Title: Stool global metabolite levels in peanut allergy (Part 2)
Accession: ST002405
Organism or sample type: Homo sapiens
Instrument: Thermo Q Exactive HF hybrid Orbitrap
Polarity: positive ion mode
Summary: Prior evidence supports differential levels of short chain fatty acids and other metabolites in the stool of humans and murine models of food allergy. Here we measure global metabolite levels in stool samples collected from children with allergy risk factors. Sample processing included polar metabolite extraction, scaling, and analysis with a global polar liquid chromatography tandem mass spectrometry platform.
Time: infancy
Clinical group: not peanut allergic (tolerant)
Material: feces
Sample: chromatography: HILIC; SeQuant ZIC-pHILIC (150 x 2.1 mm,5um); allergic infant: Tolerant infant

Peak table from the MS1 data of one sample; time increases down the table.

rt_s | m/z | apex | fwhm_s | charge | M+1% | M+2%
178 | 436.3250 | 1.5e5 | 22 | - | - | -
178 | 291.2315 | 1.4e5 | 16 | - | - | -
178 | 514.3604 | 1.3e5 | 14 | - | - | -
178 | 390.2468 | 1.3e5 | 15 | - | - | -
178 | 175.1316 | 1.2e5 | 8 | - | - | -
178 | 276.2164 | 1.2e5 | 20 | - | - | -
178 | 372.3096 | 1.2e5 | 34 | - | - | -
178 | 343.2465 | 1.2e5 | 20 | - | - | -
178 | 330.2285 | 1.2e5 | 20 | - | - | -
178 | 301.2748 | 1.1e5 | 10 | - | - | -
178 | 496.3621 | 1.1e5 | 18 | - | - | -
178 | 430.2616 | 1.1e5 | 15 | - | - | -
178 | 91.0549 | 1.0e5 | 36 | - | - | -
178 | 338.2683 | 1.0e5 | 28 | - | - | -
178 | 354.2654 | 9.9e4 | 41 | - | - | -
180 | 227.1645 | 5.5e5 | 18 | 1 | 14 | -
180 | 290.1968 | 4.7e5 | 16 | - | - | -
180 | 243.1595 | 3.7e5 | 15 | 1 | 15 | -
180 | 187.1333 | 3.3e5 | 17 | - | - | -
180 | 315.2534 | 3.2e5 | 15 | - | - | -
180 | 344.2440 | 2.9e5 | 18 | - | - | -
180 | 346.2575 | 2.3e5 | 34 | - | - | -
180 | 594.5496 | 2.1e5 | 11 | - | - | -
180 | 334.2962 | 1.8e5 | 6 | - | - | -
180 | 364.2530 | 1.8e5 | 15 | - | - | -
180 | 377.2376 | 1.8e5 | 8 | - | - | -
180 | 295.1918 | 1.5e5 | 14 | - | - | -
180 | 436.3297 | 1.4e5 | 18 | - | - | -
180 | 339.2536 | 1.2e5 | 12 | - | - | -
180 | 267.1226 | 1.2e5 | 18 | - | - | -
180 | 312.2530 | 1.2e5 | 20 | - | - | -
180 | 276.2182 | 1.1e5 | 17 | - | - | -
180 | 258.2062 | 1.1e5 | 11 | - | - | -
180 | 343.2493 | 1.0e5 | 11 | - | - | -
180 | 286.2371 | 1.0e5 | 15 | - | - | -
182 | 311.2221 | 6.0e5 | 18 | - | - | -
182 | 149.0238 | 4.4e5 | 15 | - | - | -
182 | 323.2220 | 3.8e5 | 18 | 1 | 26 | -
182 | 288.1059 | 3.0e5 | 16 | 1 | 18 | -
182 | 341.2336 | 2.9e5 | 20 | 1 | 20 | -
